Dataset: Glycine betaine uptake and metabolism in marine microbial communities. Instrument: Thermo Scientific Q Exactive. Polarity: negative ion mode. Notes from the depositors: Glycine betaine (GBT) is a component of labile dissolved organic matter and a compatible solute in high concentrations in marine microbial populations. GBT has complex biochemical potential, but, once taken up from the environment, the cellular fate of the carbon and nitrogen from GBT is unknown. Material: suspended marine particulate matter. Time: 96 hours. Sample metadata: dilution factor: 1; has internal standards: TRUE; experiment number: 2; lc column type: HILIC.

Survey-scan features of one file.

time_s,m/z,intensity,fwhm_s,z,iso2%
974,160.062,1.5e5,8,-,-
974,72.992,1.3e5,7,-,-
974,164.046,1.3e5,10,-,-
975,123.055,3.4e5,6,-,-
976,248.923,1.5e5,11,-,-
976,256.947,1.4e5,10,-,-
976,236.915,9.7e4,6,-,-
977,61.017,5.3e5,6,-,-
977,61.002,3.6e5,11,-,-
977,60.979,3.3e5,5,-,-
977,101.023,1.1e5,8,-,-
977,103.998,7.1e4,6,-,-
978,129.091,1.5e5,6,-,-
978,245.914,1.3e5,12,-,-
979,96.008,1.8e5,54,-,-
979,339.905,1.3e5,41,-,-
979,141.000,1.2e5,23,-,-
979,128.034,8.9e4,5,-,-
981,61.010,2.1e5,17,-,-
981,214.081,1.9e5,68,-,-
982,115.039,1.4e5,23,-,-
983,60.870,7.7e5,9,-,-
983,131.035,5.7e5,8,-,-
984,121.040,2.3e5,7,-,-
984,190.073,1.9e5,25,-,-
984,222.915,1.2e5,5,-,-
984,203.928,1.1e5,7,-,-
986,93.008,1.7e5,7,-,-
986,96.056,1.3e5,7,-,-
986,253.903,1.3e5,11,-,-
987,148.051,8.1e5,9,-,-
987,92.024,8.0e5,7,-,-
987,60.967,6.6e5,23,-,-
987,82.040,5.8e5,6,-,-
987,134.035,5.6e5,14,-,-
987,159.067,5.5e5,8,-,-
987,66.009,5.1e5,6,-,-
987,107.024,4.4e5,7,-,-
987,111.055,4.0e5,8,-,-
987,186.078,3.9e5,9,-,-
987,95.024,3.9e5,8,-,-
987,162.067,3.6e5,8,-,-
987,189.078,3.6e5,10,-,-
987,137.035,3.2e5,8,-,-
987,111.019,2.8e5,9,-,-
987,125.035,2.8e5,18,-,-
987,138.066,2.7e5,5,-,-
987,198.078,2.4e5,38,-,-
987,161.046,2.1e5,8,-,-
987,210.078,1.5e5,5,-,-
987,146.035,1.5e5,6,-,-
987,165.077,1.4e5,13,-,-
987,133.040,1.3e5,7,-,-
988,138.019,1.7e5,52,-,-
988,173.083,1.4e5,11,-,-
991,100.003,1.2e5,8,-,-
992,60.870,7.9e5,8,-,-
993,84.008,2.4e5,22,-,-
993,304.921,1.3e5,6,-,-
993,244.903,1.2e5,7,-,-
995,131.035,5.6e5,5,-,-
995,256.911,1.7e5,12,-,-
995,248.922,1.4e5,8,-,-
995,145.051,6.3e5,6,-,-
996,280.906,2.4e5,25,-,-
996,100.039,1.5e5,33,-,-
997,96.969,3.0e5,8,-,-
997,101.034,1.2e5,8,-,-
998,137.035,1.7e5,10,-,-
998,222.915,1.3e5,7,-,-
1000,118.040,7.0e5,5,-,-
1000,120.056,6.7e5,5,-,-
1000,157.051,6.4e5,5,-,-
1000,171.067,5.9e5,5,-,-
1000,134.035,5.0e5,5,-,-
1000,159.067,4.6e5,10,-,-
1000,175.062,3.9e5,8,-,-
1000,162.066,3.5e5,9,-,-
1000,187.062,2.8e5,8,-,-
1000,210.078,2.6e5,5,-,-
1000,144.056,2.2e5,9,-,-
1000,116.024,1.7e5,10,-,-
1000,171.138,1.2e5,6,-,-
1001,136.051,6.5e5,5,-,-
1001,148.051,6.5e5,4,-,-
1001,121.051,6.4e5,5,-,-
1001,92.024,5.9e5,17,-,-
1001,66.009,4.3e5,4,-,-
1001,125.035,2.8e5,7,-,-
1001,198.078,2.3e5,4,-,-
1001,121.040,2.0e5,8,-,-
1002,60.957,2.8e5,31,-,-
1002,245.914,1.3e5,13,-,-
1003,80.011,1.8e5,42,-,-
1003,101.023,1.4e5,18,-,-
1004,63.999,2.0e5,12,-,-
1005,60.870,6.2e5,8,-,-
1006,60.967,6.2e5,18,-,-
1006,228.014,2.2e5,18,-,-
1006,80.916,1.0e5,16,-,-
